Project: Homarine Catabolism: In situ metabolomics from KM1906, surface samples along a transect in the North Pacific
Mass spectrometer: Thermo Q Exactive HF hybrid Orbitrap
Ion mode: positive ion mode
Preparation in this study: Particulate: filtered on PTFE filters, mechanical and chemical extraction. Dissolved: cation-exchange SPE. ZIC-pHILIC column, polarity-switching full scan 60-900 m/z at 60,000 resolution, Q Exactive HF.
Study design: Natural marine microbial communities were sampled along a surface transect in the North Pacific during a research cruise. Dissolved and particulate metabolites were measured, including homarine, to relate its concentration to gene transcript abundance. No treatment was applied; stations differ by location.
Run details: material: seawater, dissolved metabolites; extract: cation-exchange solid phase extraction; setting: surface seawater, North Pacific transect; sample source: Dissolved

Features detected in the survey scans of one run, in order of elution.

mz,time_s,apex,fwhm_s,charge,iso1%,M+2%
158.081,137,1.7e4,21,-,-,-
95.019,137,1.6e4,8,-,-,-
280.176,137,6.3e4,6,-,-,-
137.107,137,2.4e4,26,-,-,-
184.108,137,1.5e4,10,-,-,-
252.144,138,4.2e4,6,-,-,-
173.081,138,3.9e4,6,-,-,-
191.084,138,3.1e4,14,-,-,-
250.051,138,3.1e4,29,-,-,-
139.050,138,2.2e4,31,-,-,-
139.018,139,6.4e4,31,-,-,-
213.094,139,1.7e4,27,-,-,-
97.992,140,3.4e4,24,-,-,-
186.149,140,2.1e4,11,-,-,-
302.306,140,1.7e4,7,-,-,-
157.170,141,2.8e4,43,-,-,-
328.165,141,2.0e4,10,-,-,-
425.267,141,1.8e4,11,-,-,-
105.034,141,1.8e4,29,-,-,-
252.025,141,1.6e4,5,-,-,-
239.128,141,1.5e4,19,-,-,-
447.348,142,1.6e4,4,-,-,-
119.090,143,4.4e4,72,-,-,-
166.975,143,2.3e4,33,-,-,-
208.935,143,1.6e4,8,-,-,-
156.991,144,2.8e4,22,-,-,-
148.039,144,1.7e4,26,-,-,-
227.317,144,1.6e4,7,-,-,-
122.024,145,2.3e4,10,-,-,-
86.084,145,1.7e4,28,-,-,-
144.928,146,5.6e4,37,-,-,-
234.918,146,5.0e4,31,-,-,-
168.158,146,2.0e4,121,-,-,-
420.332,146,1.7e4,10,-,-,-
382.877,146,1.5e4,14,-,-,-
258.086,146,1.5e4,11,-,-,-
168.946,147,3.9e4,29,-,-,-
150.027,148,2.8e4,83,-,-,-
136.112,148,1.7e4,21,-,-,-
123.041,149,2.7e4,33,-,-,-
339.088,149,2.5e4,52,-,-,-
384.146,149,2.2e4,18,-,-,-
256.059,150,3.3e4,25,-,-,-
84.058,150,3.2e4,4,-,-,-
105.070,150,2.6e4,8,-,-,-
97.051,150,2.5e4,21,-,-,-
216.067,150,2.2e4,17,-,-,-
148.035,150,2.1e4,60,-,-,-
208.155,150,2.0e4,16,-,-,-
218.937,150,1.9e4,30,-,-,-
158.097,150,1.8e4,51,-,-,-
96.056,151,6.7e4,9,-,-,-
111.056,151,6.1e4,27,-,-,-
120.056,151,4.8e4,10,-,-,-
110.072,151,4.1e4,8,-,-,-
111.067,151,3.8e4,10,-,-,-
329.280,151,3.7e4,40,-,-,-
137.057,151,3.3e4,7,-,-,-
219.048,151,2.5e4,36,-,-,-
150.128,151,2.5e4,15,-,-,-
134.064,151,2.4e4,24,-,-,-
179.064,151,2.4e4,60,-,-,-
134.097,151,1.9e4,23,-,-,-
240.919,151,1.8e4,22,-,-,-
121.051,151,1.6e4,8,-,-,-
226.053,152,3.2e4,26,-,-,-
227.318,152,2.4e4,11,-,-,-
227.201,152,2.0e4,11,-,-,-
100.040,152,1.5e4,21,-,-,-
447.348,153,1.6e4,7,-,-,-
123.056,153,4.9e4,21,-,-,-
107.061,153,4.6e4,12,-,-,-
195.113,153,2.0e4,19,-,-,-
159.157,153,2.0e4,10,-,-,-
230.085,153,2.0e4,51,-,-,-
142.004,153,1.9e4,39,-,-,-
304.248,153,1.9e4,102,-,-,-
141.984,153,1.6e4,27,-,-,-
90.111,153,1.6e4,20,-,-,-
361.253,153,1.6e4,17,-,-,-
86.097,154,4.6e4,46,-,-,-
166.050,154,2.9e4,26,-,-,-
149.014,154,2.3e4,121,-,-,-
145.986,154,2.2e4,23,-,-,-
255.075,154,2.0e4,84,-,-,-
95.019,154,1.8e4,71,-,-,-
84.045,154,1.8e4,12,-,-,-
334.945,154,1.8e4,32,-,-,-
145.097,154,1.7e4,28,-,-,-
192.096,155,6.0e4,33,-,-,-
353.936,155,5.6e4,39,-,-,-
313.177,155,3.5e4,47,-,-,-
212.033,155,3.4e4,39,-,-,-
146.060,155,2.3e4,17,-,-,-
164.067,155,2.0e4,42,-,-,-
506.040,155,1.8e4,6,-,-,-
155.107,155,1.7e4,17,-,-,-
343.154,155,1.7e4,29,-,-,-
398.994,155,1.6e4,11,-,-,-
135.055,155,1.5e4,12,-,-,-
360.248,156,6.8e4,38,-,-,-
278.903,156,2.3e4,34,-,-,-
199.054,156,2.0e4,118,-,-,-
114.128,156,1.5e4,26,-,-,-
304.176,157,1.9e4,29,-,-,-
208.181,158,2.9e4,34,-,-,-
184.061,158,2.8e4,21,-,-,-
358.235,159,2.4e4,63,-,-,-
117.139,159,2.2e4,77,-,-,-
124.040,159,1.5e4,14,-,-,-
355.935,160,3.2e4,40,-,-,-
188.027,160,2.1e4,28,-,-,-
340.349,160,1.8e4,9,-,-,-
183.161,160,1.6e4,6,-,-,-
140.126,161,7.1e4,285,-,-,-
315.191,161,5.8e4,35,-,-,-
140.071,161,2.8e4,31,-,-,-
165.139,161,2.6e4,81,-,-,-
183.169,161,2.5e4,55,-,-,-
98.044,161,2.3e4,18,-,-,-
413.052,161,2.0e4,51,-,-,-
124.097,161,1.9e4,10,-,-,-
125.096,161,1.8e4,93,-,-,-
71.050,161,1.7e4,25,-,-,-
84.056,162,5.3e4,18,-,-,-
196.081,162,1.6e4,12,-,-,-
158.081,162,1.5e4,24,-,-,-
78.956,163,2.0e4,23,-,-,-
422.870,163,1.7e4,21,-,-,-
297.042,164,3.0e4,15,-,-,-
184.038,164,2.1e4,64,-,-,-
552.872,165,1.6e4,19,-,-,-
241.004,166,1.9e4,6,-,-,-
193.102,167,2.1e4,41,-,-,-
709.516,167,1.9e4,33,-,-,-
113.079,167,1.8e4,11,-,-,-
359.054,167,1.6e4,21,-,-,-
126.128,168,3.5e4,96,-,-,-
75.094,168,2.3e4,45,-,-,-
425.267,168,1.9e4,22,-,-,-
227.201,168,1.5e4,8,-,-,-
181.015,168,1.5e4,15,-,-,-
428.276,168,2.4e4,169,-,-,-
382.877,168,2.3e4,131,-,-,-
88.022,168,1.8e4,25,-,-,-
211.200,168,1.8e4,16,-,-,-
334.311,168,1.7e4,39,-,-,-
318.300,168,1.5e4,5,-,-,-
474.894,169,2.9e4,157,-,-,-
126.066,169,2.4e4,37,-,-,-
311.149,169,1.6e4,19,-,-,-
69.045,170,5.2e4,33,-,-,-
478.866,170,2.3e4,58,-,-,-
227.313,170,1.9e4,20,-,-,-
401.888,170,1.8e4,42,-,-,-
157.097,171,2.4e4,74,-,-,-
155.107,171,2.1e4,7,-,-,-
340.349,171,1.6e4,11,-,-,-
173.081,172,1.8e4,13,-,-,-
114.067,172,1.6e4,6,-,-,-
367.094,173,5.2e4,30,-,-,-
318.028,173,4.4e4,105,-,-,-
460.270,173,2.1e4,52,-,-,-
246.243,173,1.6e4,33,-,-,-
396.917,174,3.2e4,74,-,-,-
389.090,174,2.1e4,13,-,-,-
493.328,174,2.1e4,36,-,-,-
125.082,174,1.8e4,29,-,-,-
384.146,174,1.8e4,50,-,-,-
131.076,175,7.1e4,20,-,-,-
319.055,175,2.1e4,72,-,-,-
216.066,176,7.5e4,24,-,-,-
191.013,176,3.2e4,20,-,-,-
322.910,176,2.3e4,25,-,-,-
197.021,176,2.3e4,23,-,-,-
437.346,176,2.1e4,32,-,-,-
552.872,176,1.6e4,7,-,-,-
399.395,176,1.6e4,8,-,-,-
264.160,176,1.5e4,27,-,-,-
259.022,177,2.1e4,25,-,-,-
160.023,178,2.1e4,42,-,-,-
133.064,178,1.8e4,8,-,-,-
181.097,178,1.5e4,20,-,-,-
232.096,179,3.3e4,7,-,-,-
153.057,179,2.6e4,20,-,-,-
207.927,179,1.6e4,11,-,-,-
335.978,180,4.7e4,112,-,-,-
128.071,180,1.9e4,46,-,-,-
233.186,181,3.8e4,25,-,-,-
185.945,181,2.1e4,12,-,-,-
261.144,181,1.7e4,38,-,-,-
447.348,181,1.6e4,25,-,-,-
186.149,181,1.5e4,8,-,-,-
227.201,182,1.5e4,15,-,-,-
400.888,183,6.4e4,162,-,-,-
280.046,183,1.9e4,20,-,-,-
170.118,184,5.4e4,71,-,-,-
475.298,184,2.2e4,32,-,-,-
176.043,184,1.8e4,21,-,-,-
113.060,184,1.8e4,32,-,-,-
